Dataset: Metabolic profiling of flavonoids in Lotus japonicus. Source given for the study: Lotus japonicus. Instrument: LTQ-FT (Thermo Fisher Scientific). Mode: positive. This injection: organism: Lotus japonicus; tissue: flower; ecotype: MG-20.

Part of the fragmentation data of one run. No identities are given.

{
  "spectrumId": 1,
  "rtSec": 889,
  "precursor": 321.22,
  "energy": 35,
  "msms": [[256.71, 1.000], [130.01, 0.838], [312.46, 0.541], [289.73, 0.316], [313.38, 0.145], [257.81, 0.136], [276.86, 0.075], [247.53, 0.059], [290.65, 0.057], [193.01, 0.053], [303.28, 0.050], [238.63, 0.049], [280.56, 0.037], [231.12, 0.037], [248.39, 0.035], [131.04, 0.033]]
}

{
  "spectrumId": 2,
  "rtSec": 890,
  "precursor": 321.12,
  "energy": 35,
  "msms": [[256.70, 1.000], [130.08, 0.641], [312.51, 0.445], [289.80, 0.182], [257.65, 0.115], [313.35, 0.076], [247.80, 0.073], [280.84, 0.072], [238.70, 0.044], [131.09, 0.041], [303.36, 0.038], [198.61, 0.031]]
}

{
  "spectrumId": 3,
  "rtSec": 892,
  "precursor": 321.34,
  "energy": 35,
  "msms": [[256.67, 1.000], [129.98, 0.864], [312.47, 0.433], [289.59, 0.255], [313.26, 0.180], [257.63, 0.140], [290.34, 0.135], [247.58, 0.078], [276.50, 0.066], [238.77, 0.056], [304.13, 0.047], [275.13, 0.043], [280.57, 0.041], [248.74, 0.041], [193.09, 0.036], [190.96, 0.032]]
}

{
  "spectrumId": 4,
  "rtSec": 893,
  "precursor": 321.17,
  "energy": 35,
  "msms": [[256.68, 1.000], [130.08, 0.703], [312.48, 0.418], [289.71, 0.274], [313.13, 0.106], [247.74, 0.074], [257.78, 0.068], [313.74, 0.061], [276.79, 0.057], [238.69, 0.052], [131.09, 0.051], [280.43, 0.044], [275.19, 0.041], [303.26, 0.040], [281.52, 0.039], [193.26, 0.037], [290.74, 0.037], [190.90, 0.033]]
}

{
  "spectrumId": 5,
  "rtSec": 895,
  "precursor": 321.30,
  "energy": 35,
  "msms": [[256.72, 1.000], [130.04, 0.757], [312.45, 0.481], [289.64, 0.249], [313.31, 0.156], [257.66, 0.131], [290.31, 0.074], [280.75, 0.060], [238.76, 0.057], [248.30, 0.039], [247.61, 0.037], [303.30, 0.035], [275.18, 0.032]]
}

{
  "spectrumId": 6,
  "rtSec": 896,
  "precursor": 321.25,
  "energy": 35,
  "msms": [[256.67, 1.000], [129.95, 0.663], [312.66, 0.609], [289.68, 0.257], [247.68, 0.088], [257.87, 0.088], [276.43, 0.061], [313.71, 0.055], [280.50, 0.054], [303.47, 0.044], [238.72, 0.038], [131.13, 0.037], [231.00, 0.032]]
}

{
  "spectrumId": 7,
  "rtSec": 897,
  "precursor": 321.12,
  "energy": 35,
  "msms": [[256.70, 1.000], [130.01, 0.745], [312.49, 0.531], [289.67, 0.250], [313.30, 0.135], [257.63, 0.131], [247.83, 0.104], [280.69, 0.098], [290.63, 0.050], [193.13, 0.045], [131.12, 0.044], [276.50, 0.043], [302.13, 0.033]]
}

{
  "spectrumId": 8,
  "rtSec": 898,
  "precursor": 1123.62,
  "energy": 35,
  "msms": [[1065.62, 1.000], [1066.66, 0.659], [1105.61, 0.232], [1106.61, 0.183], [1067.63, 0.178], [994.48, 0.064], [995.52, 0.047], [1037.63, 0.046], [1107.77, 0.044]]
}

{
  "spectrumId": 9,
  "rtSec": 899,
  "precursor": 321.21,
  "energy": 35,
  "msms": [[256.75, 1.000], [130.02, 0.625], [312.47, 0.367], [289.67, 0.222], [257.81, 0.140], [313.32, 0.126], [193.24, 0.051], [276.83, 0.048], [238.71, 0.044], [290.74, 0.043], [303.29, 0.041], [131.19, 0.040]]
}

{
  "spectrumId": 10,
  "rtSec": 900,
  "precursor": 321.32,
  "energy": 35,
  "msms": [[256.70, 1.000], [130.05, 0.679], [312.56, 0.577], [289.73, 0.279], [257.61, 0.153], [313.39, 0.110], [247.74, 0.104], [280.60, 0.060], [131.15, 0.053], [275.17, 0.043], [276.38, 0.042], [258.30, 0.031]]
}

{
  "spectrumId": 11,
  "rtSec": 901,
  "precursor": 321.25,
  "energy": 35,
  "msms": [[256.71, 1.000], [130.05, 0.663], [312.53, 0.463], [289.68, 0.276], [313.34, 0.172], [257.76, 0.117], [247.59, 0.058], [131.12, 0.054], [280.64, 0.049], [275.26, 0.038], [231.02, 0.036], [276.42, 0.032], [303.35, 0.031]]
}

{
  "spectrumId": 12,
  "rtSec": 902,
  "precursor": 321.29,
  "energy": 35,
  "msms": [[256.70, 1.000], [130.12, 0.726], [312.50, 0.465], [289.72, 0.288], [313.27, 0.166], [257.73, 0.096], [247.67, 0.081], [276.42, 0.064], [193.19, 0.062], [238.51, 0.057], [131.18, 0.045], [280.55, 0.044], [231.15, 0.041], [290.70, 0.033]]
}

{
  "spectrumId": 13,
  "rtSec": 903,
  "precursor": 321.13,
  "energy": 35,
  "msms": [[256.74, 1.000], [130.08, 0.782], [312.52, 0.516], [289.69, 0.276], [313.38, 0.130], [257.66, 0.105], [247.69, 0.094], [238.79, 0.076], [280.61, 0.057], [131.16, 0.047], [193.07, 0.047], [275.21, 0.031], [191.15, 0.030]]
}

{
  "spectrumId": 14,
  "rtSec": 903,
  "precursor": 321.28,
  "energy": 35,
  "msms": [[130.00, 1.000], [256.56, 0.962], [312.53, 0.641], [289.65, 0.368], [257.29, 0.346], [313.40, 0.172], [247.62, 0.149], [280.75, 0.093], [238.56, 0.069], [198.51, 0.052], [131.03, 0.040], [191.11, 0.039], [193.10, 0.035], [231.08, 0.033], [276.67, 0.031]]
}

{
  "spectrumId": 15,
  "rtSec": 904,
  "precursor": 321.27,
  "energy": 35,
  "msms": [[256.73, 1.000], [130.11, 0.676], [312.46, 0.490], [289.63, 0.261], [313.32, 0.159], [257.77, 0.097], [247.78, 0.090], [303.58, 0.051], [131.14, 0.049], [238.74, 0.041], [280.79, 0.035], [193.07, 0.032], [191.06, 0.031]]
}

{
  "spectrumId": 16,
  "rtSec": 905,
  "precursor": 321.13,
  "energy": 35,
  "msms": [[256.67, 1.000], [130.10, 0.670], [312.73, 0.587], [289.69, 0.170], [312.11, 0.145], [257.61, 0.085], [247.62, 0.072], [280.78, 0.062], [238.63, 0.059], [313.76, 0.055], [290.72, 0.047], [193.13, 0.044]]
}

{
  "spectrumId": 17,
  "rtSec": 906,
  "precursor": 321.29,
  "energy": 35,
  "msms": [[130.08, 1.000], [256.57, 0.924], [312.50, 0.469], [257.30, 0.381], [313.40, 0.349], [289.77, 0.277], [247.64, 0.151], [280.83, 0.090], [238.75, 0.083], [290.75, 0.058], [131.15, 0.051], [314.32, 0.047], [248.67, 0.041], [191.09, 0.036], [276.32, 0.036]]
}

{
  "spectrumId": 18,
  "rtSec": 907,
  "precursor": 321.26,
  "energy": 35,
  "msms": [[256.57, 1.000], [130.04, 0.948], [312.48, 0.612], [289.73, 0.400], [257.30, 0.314], [313.44, 0.209], [247.68, 0.119], [280.69, 0.105], [290.79, 0.088], [238.68, 0.064], [131.07, 0.052], [198.21, 0.043], [303.38, 0.040], [191.07, 0.037], [276.37, 0.033], [193.08, 0.032]]
}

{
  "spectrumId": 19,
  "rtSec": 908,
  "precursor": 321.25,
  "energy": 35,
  "msms": [[256.72, 1.000], [130.11, 0.538], [312.48, 0.401], [289.70, 0.208], [313.27, 0.136], [257.74, 0.099], [247.73, 0.058], [280.63, 0.047], [238.67, 0.044], [193.18, 0.034]]
}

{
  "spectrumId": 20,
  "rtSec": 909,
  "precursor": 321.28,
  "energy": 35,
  "msms": [[256.70, 1.000], [130.14, 0.753], [312.54, 0.508], [289.58, 0.206], [313.41, 0.156], [257.73, 0.110], [247.63, 0.076], [238.58, 0.065], [290.31, 0.042], [276.48, 0.042], [131.10, 0.042], [231.14, 0.037], [280.55, 0.033]]
}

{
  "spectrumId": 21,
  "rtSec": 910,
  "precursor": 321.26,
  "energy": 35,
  "msms": [[256.71, 1.000], [130.07, 0.702], [312.51, 0.490], [289.66, 0.280], [313.83, 0.089], [313.18, 0.082], [247.80, 0.074], [257.74, 0.074], [238.73, 0.070], [280.66, 0.060], [131.15, 0.055], [303.39, 0.045], [290.75, 0.042], [276.82, 0.031]]
}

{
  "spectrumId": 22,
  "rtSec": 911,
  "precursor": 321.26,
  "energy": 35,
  "msms": [[256.69, 1.000], [130.08, 0.623], [312.76, 0.433], [289.67, 0.280], [312.08, 0.120], [257.62, 0.114], [247.74, 0.072], [131.13, 0.045], [238.62, 0.045], [192.97, 0.040], [276.69, 0.039], [313.80, 0.031]]
}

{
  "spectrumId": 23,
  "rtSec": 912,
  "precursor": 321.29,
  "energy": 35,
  "msms": [[256.70, 1.000], [130.01, 0.795], [312.46, 0.442], [289.69, 0.233], [313.39, 0.162], [257.74, 0.124], [247.71, 0.097], [239.13, 0.046], [314.32, 0.045], [281.52, 0.035], [193.21, 0.034], [231.15, 0.032]]
}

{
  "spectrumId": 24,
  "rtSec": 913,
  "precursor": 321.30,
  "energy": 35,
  "msms": [[129.98, 1.000], [256.55, 0.952], [312.55, 0.720], [257.35, 0.372], [289.66, 0.281], [247.65, 0.116], [131.05, 0.059], [198.03, 0.058], [193.07, 0.052], [303.86, 0.050], [313.67, 0.044], [191.01, 0.031]]
}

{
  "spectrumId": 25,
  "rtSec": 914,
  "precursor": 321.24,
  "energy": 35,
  "msms": [[256.69, 1.000], [130.06, 0.681], [312.74, 0.375], [289.68, 0.243], [312.05, 0.125], [257.62, 0.111], [247.76, 0.064], [193.16, 0.052], [280.78, 0.045], [238.61, 0.045], [191.16, 0.039], [313.72, 0.036], [131.10, 0.036]]
}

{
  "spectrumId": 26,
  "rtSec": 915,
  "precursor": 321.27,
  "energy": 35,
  "msms": [[256.71, 1.000], [130.04, 0.668], [312.45, 0.543], [289.68, 0.234], [313.34, 0.107], [131.13, 0.068], [247.64, 0.068], [257.72, 0.067], [276.59, 0.058], [303.36, 0.050], [280.52, 0.040], [290.50, 0.039], [225.05, 0.038]]
}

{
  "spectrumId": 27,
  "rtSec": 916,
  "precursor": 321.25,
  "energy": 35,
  "msms": [[256.56, 1.000], [130.07, 0.860], [312.45, 0.580], [289.73, 0.334], [257.25, 0.251], [313.12, 0.155], [247.65, 0.114], [313.77, 0.059], [280.65, 0.054], [238.77, 0.052], [131.03, 0.052], [198.18, 0.043]]
}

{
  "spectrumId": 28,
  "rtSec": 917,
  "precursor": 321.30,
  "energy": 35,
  "msms": [[256.71, 1.000], [129.99, 0.771], [312.87, 0.399], [312.27, 0.284], [289.74, 0.228], [257.69, 0.137], [238.65, 0.078], [247.73, 0.071], [280.62, 0.059], [277.01, 0.047], [131.19, 0.043]]
}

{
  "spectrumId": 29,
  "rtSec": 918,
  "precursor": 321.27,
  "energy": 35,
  "msms": [[256.73, 1.000], [130.11, 0.647], [312.61, 0.629], [289.77, 0.164], [257.67, 0.060], [280.76, 0.050], [247.74, 0.049], [276.35, 0.047], [313.62, 0.046], [193.03, 0.038], [131.16, 0.034], [238.67, 0.033]]
}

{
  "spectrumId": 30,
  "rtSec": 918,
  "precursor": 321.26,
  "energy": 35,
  "msms": [[256.68, 1.000], [130.00, 0.704], [312.47, 0.457], [289.73, 0.235], [257.71, 0.153], [313.40, 0.116], [247.88, 0.058], [280.73, 0.049], [193.17, 0.044], [276.65, 0.043], [131.08, 0.040], [191.08, 0.038], [238.57, 0.033]]
}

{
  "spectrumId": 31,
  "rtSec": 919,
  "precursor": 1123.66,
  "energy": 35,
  "msms": [[1065.65, 1.000], [1066.64, 0.615], [1105.69, 0.238], [1067.73, 0.215], [1106.71, 0.158], [994.57, 0.067], [1107.67, 0.041], [995.58, 0.040], [863.39, 0.033]]
}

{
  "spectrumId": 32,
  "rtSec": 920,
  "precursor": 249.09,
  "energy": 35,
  "msms": [[173.02, 1.000], [114.96, 0.311], [117.14, 0.115], [175.00, 0.085], [100.95, 0.056], [231.13, 0.044], [174.07, 0.035]]
}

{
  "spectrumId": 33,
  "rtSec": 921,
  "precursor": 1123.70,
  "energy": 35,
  "msms": [[1065.63, 1.000], [1066.62, 0.680], [1105.61, 0.236], [1067.65, 0.208], [1106.67, 0.168], [994.58, 0.075], [1107.79, 0.050], [995.64, 0.050], [1037.63, 0.038], [1095.76, 0.034]]
}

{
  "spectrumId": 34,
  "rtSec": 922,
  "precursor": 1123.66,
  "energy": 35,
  "msms": [[1065.61, 1.000], [1066.61, 0.597], [1105.65, 0.237], [1067.75, 0.170], [1106.66, 0.163], [994.58, 0.073], [1107.82, 0.059], [995.56, 0.043], [1037.75, 0.041], [1095.61, 0.039]]
}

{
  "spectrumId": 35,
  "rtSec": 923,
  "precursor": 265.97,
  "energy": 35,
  "msms": [[249.16, 1.000], [247.13, 0.032]]
}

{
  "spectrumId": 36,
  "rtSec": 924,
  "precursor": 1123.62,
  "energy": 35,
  "msms": [[1065.63, 1.000], [1066.67, 0.601], [1105.63, 0.235], [1067.63, 0.192], [1106.61, 0.166], [994.60, 0.064], [995.61, 0.058], [1107.66, 0.046], [1037.65, 0.044]]
}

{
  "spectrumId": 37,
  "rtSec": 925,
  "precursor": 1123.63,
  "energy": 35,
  "msms": [[1065.67, 1.000], [1066.68, 0.569], [1105.68, 0.233], [1067.68, 0.177], [1106.75, 0.156], [994.61, 0.085], [1107.83, 0.050], [1095.75, 0.036], [995.62, 0.036], [1037.65, 0.035], [863.46, 0.030]]
}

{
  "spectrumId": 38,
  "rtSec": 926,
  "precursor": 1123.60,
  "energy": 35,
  "msms": [[1065.65, 1.000], [1066.65, 0.595], [1067.61, 0.224], [1105.66, 0.220], [1106.69, 0.167], [994.59, 0.077], [1107.83, 0.066], [995.59, 0.049], [1037.66, 0.038], [1038.70, 0.032]]
}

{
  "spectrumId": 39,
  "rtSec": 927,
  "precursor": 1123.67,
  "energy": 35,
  "msms": [[1065.62, 1.000], [1066.63, 0.583], [1105.65, 0.211], [1067.60, 0.166], [1106.67, 0.151], [994.60, 0.068], [1107.62, 0.046], [995.62, 0.040], [1095.60, 0.038], [1096.64, 0.033]]
}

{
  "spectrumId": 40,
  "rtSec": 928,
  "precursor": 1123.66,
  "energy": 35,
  "msms": [[1065.68, 1.000], [1066.66, 0.570], [1105.63, 0.225], [1067.62, 0.177], [1106.73, 0.133], [994.53, 0.068], [1107.83, 0.043], [995.65, 0.036]]
}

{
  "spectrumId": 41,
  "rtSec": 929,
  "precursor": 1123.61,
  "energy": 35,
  "msms": [[1065.62, 1.000], [1066.62, 0.706], [1105.68, 0.252], [1067.72, 0.187], [1106.64, 0.156], [994.44, 0.068], [995.59, 0.046], [1107.71, 0.045], [1095.73, 0.036], [1037.79, 0.032]]
}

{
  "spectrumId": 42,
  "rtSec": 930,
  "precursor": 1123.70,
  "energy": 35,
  "msms": [[1065.63, 1.000], [1066.68, 0.598], [1105.69, 0.230], [1067.67, 0.182], [1106.66, 0.133], [994.57, 0.082], [1107.74, 0.051], [995.66, 0.045]]
}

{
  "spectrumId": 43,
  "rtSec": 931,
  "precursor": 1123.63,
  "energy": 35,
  "msms": [[1065.62, 1.000], [1066.57, 0.644], [1105.63, 0.245], [1067.67, 0.193], [1106.66, 0.181], [994.63, 0.093], [1107.76, 0.053], [995.60, 0.044], [1095.69, 0.038], [1037.61, 0.036]]
}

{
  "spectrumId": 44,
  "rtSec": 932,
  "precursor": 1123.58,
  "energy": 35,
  "msms": [[1065.63, 1.000], [1066.64, 0.573], [1105.58, 0.230], [1067.73, 0.177], [1106.63, 0.139], [994.63, 0.074], [1107.65, 0.060], [995.68, 0.049], [1095.57, 0.037]]
}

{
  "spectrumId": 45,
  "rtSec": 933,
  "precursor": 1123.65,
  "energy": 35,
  "msms": [[1065.66, 1.000], [1066.66, 0.588], [1105.70, 0.240], [1067.72, 0.178], [1106.66, 0.157], [994.69, 0.063], [995.62, 0.051], [1107.77, 0.046], [1037.65, 0.033]]
}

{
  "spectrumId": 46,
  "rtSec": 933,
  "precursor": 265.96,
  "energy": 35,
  "msms": [[249.01, 1.000]]
}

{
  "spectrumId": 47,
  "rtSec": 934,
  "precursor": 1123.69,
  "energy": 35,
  "msms": [[1065.63, 1.000], [1066.63, 0.547], [1105.68, 0.206], [1067.64, 0.173], [1106.66, 0.134], [994.61, 0.066], [995.62, 0.048], [1107.70, 0.043]]
}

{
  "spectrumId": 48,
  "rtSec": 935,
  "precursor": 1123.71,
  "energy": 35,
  "msms": [[1065.60, 1.000], [1066.62, 0.573], [1105.66, 0.220], [1067.63, 0.194], [1106.68, 0.151], [994.61, 0.086], [1107.75, 0.060], [995.63, 0.055], [1038.60, 0.035], [1037.65, 0.034]]
}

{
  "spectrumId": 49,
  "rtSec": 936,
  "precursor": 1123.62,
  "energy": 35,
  "msms": [[1065.66, 1.000], [1066.65, 0.608], [1105.68, 0.226], [1067.64, 0.179], [1106.68, 0.168], [994.55, 0.085], [995.59, 0.050], [1107.79, 0.044], [1037.68, 0.043], [1095.68, 0.038]]
}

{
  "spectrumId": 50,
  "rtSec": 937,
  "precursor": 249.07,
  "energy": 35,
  "msms": [[173.02, 1.000], [115.02, 0.317], [117.10, 0.148], [175.03, 0.066], [101.10, 0.056], [191.24, 0.050], [231.21, 0.044], [174.16, 0.031]]
}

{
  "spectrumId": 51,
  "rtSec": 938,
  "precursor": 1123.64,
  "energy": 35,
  "msms": [[1065.57, 1.000], [1066.60, 0.590], [1105.59, 0.219], [1067.65, 0.189], [1106.64, 0.168], [994.61, 0.069], [1107.70, 0.053], [1095.55, 0.043], [1037.61, 0.033]]
}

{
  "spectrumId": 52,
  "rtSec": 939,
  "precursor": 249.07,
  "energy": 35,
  "msms": [[173.00, 1.000], [114.89, 0.330], [117.04, 0.122], [174.98, 0.073], [100.99, 0.052], [231.05, 0.051], [173.94, 0.043]]
}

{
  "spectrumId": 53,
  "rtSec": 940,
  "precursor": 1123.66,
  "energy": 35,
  "msms": [[1065.65, 1.000], [1066.65, 0.665], [1105.66, 0.225], [1067.71, 0.188], [1106.70, 0.157], [994.63, 0.083], [995.56, 0.045], [1107.79, 0.045], [1095.71, 0.043], [863.45, 0.034], [898.56, 0.032]]
}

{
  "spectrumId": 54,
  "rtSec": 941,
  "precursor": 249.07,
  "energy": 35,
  "msms": [[172.96, 1.000], [115.03, 0.291], [117.13, 0.105], [175.08, 0.084], [231.11, 0.057], [101.04, 0.052], [174.04, 0.041]]
}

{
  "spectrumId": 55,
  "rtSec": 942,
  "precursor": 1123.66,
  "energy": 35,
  "msms": [[1065.65, 1.000], [1066.60, 0.610], [1105.72, 0.240], [1067.62, 0.184], [1106.70, 0.146], [994.64, 0.061], [995.60, 0.060], [1107.62, 0.050], [1095.63, 0.036], [1037.58, 0.031]]
}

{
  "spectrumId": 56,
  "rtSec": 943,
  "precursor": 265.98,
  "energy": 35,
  "msms": [[249.03, 1.000]]
}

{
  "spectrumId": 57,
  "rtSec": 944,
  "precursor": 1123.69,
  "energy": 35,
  "msms": [[1065.62, 1.000], [1066.61, 0.648], [1105.62, 0.228], [1067.72, 0.193], [1106.61, 0.172], [994.63, 0.069], [1107.65, 0.050], [1037.69, 0.037], [995.62, 0.033]]
}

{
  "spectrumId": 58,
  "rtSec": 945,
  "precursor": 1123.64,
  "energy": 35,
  "msms": [[1065.62, 1.000], [1066.59, 0.615], [1105.65, 0.255], [1067.73, 0.182], [1106.66, 0.161], [994.59, 0.073], [995.63, 0.052], [1095.66, 0.042], [1107.68, 0.039], [863.50, 0.030]]
}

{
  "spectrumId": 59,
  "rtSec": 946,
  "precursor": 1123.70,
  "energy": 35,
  "msms": [[1065.64, 1.000], [1066.66, 0.588], [1067.74, 0.226], [1105.63, 0.225], [1106.68, 0.149], [1107.73, 0.073], [994.55, 0.065], [995.60, 0.048], [1095.61, 0.033], [1037.70, 0.032]]
}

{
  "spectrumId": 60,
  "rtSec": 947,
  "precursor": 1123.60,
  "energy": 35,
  "msms": [[1065.67, 1.000], [1066.66, 0.614], [1105.69, 0.219], [1067.70, 0.188], [1106.68, 0.154], [994.65, 0.074], [995.63, 0.042], [1107.69, 0.034], [1037.63, 0.033]]
}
